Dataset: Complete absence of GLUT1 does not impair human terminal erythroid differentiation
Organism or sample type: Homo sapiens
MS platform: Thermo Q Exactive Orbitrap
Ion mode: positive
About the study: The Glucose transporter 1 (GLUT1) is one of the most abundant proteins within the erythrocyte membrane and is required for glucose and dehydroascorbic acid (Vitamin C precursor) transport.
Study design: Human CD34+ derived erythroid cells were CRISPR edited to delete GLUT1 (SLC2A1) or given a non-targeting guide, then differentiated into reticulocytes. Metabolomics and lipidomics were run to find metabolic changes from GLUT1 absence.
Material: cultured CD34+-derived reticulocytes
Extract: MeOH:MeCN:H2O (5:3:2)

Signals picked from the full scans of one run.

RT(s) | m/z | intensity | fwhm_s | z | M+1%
238 | 659.748 | 9.3e4 | 2 | - | -
238 | 327.918 | 9.2e4 | 6 | - | -
238 | 165.994 | 9.2e4 | 10 | - | -
238 | 102.509 | 7.0e4 | 9 | - | -
238 | 95.954 | 4.6e4 | 3 | - | -
238 | 130.050 | 4.0e4 | 1 | - | -
239 | 331.915 | 9.3e4 | 8 | - | -
239 | 124.968 | 6.7e4 | 5 | - | -
239 | 779.611 | 1.2e5 | 1 | - | -
239 | 101.012 | 1.0e5 | 4 | - | -
239 | 244.907 | 7.7e4 | 9 | - | -
239 | 142.956 | 1.3e5 | 11 | - | -
239 | 133.975 | 9.8e4 | 4 | - | -
239 | 245.866 | 7.4e4 | 10 | - | -
239 | 125.957 | 6.1e4 | 7 | - | -
239 | 320.793 | 5.9e4 | 7 | - | -
239 | 108.525 | 4.7e4 | 3 | - | -
240 | 117.028 | 2.4e5 | 1 | - | -
240 | 286.891 | 2.0e5 | 11 | - | -
240 | 147.971 | 1.6e5 | 16 | - | -
240 | 779.702 | 1.4e5 | 2 | - | -
240 | 96.012 | 1.0e5 | 9 | - | -
240 | 140.981 | 8.7e4 | 12 | - | -
240 | 184.428 | 8.0e4 | 7 | - | -
240 | 163.965 | 7.9e4 | 13 | - | -
240 | 136.967 | 7.0e4 | 8 | - | -
240 | 89.484 | 5.9e4 | 9 | - | -
240 | 117.967 | 5.3e4 | 15 | - | -
240 | 66.492 | 5.1e4 | 2 | - | -
240 | 130.933 | 4.6e4 | 11 | - | -
240 | 263.890 | 4.2e4 | 6 | - | -
240 | 173.985 | 4.2e4 | 12 | - | -
240 | 127.961 | 2.4e5 | 2 | - | -
240 | 166.991 | 1.8e5 | 8 | - | -
240 | 145.973 | 1.2e5 | 5 | - | -
240 | 87.506 | 1.2e5 | 4 | - | -
240 | 247.863 | 1.1e5 | 9 | - | -
240 | 147.952 | 9.0e4 | 5 | - | -
240 | 98.973 | 7.7e4 | 10 | - | -
240 | 102.128 | 7.7e4 | 11 | - | -
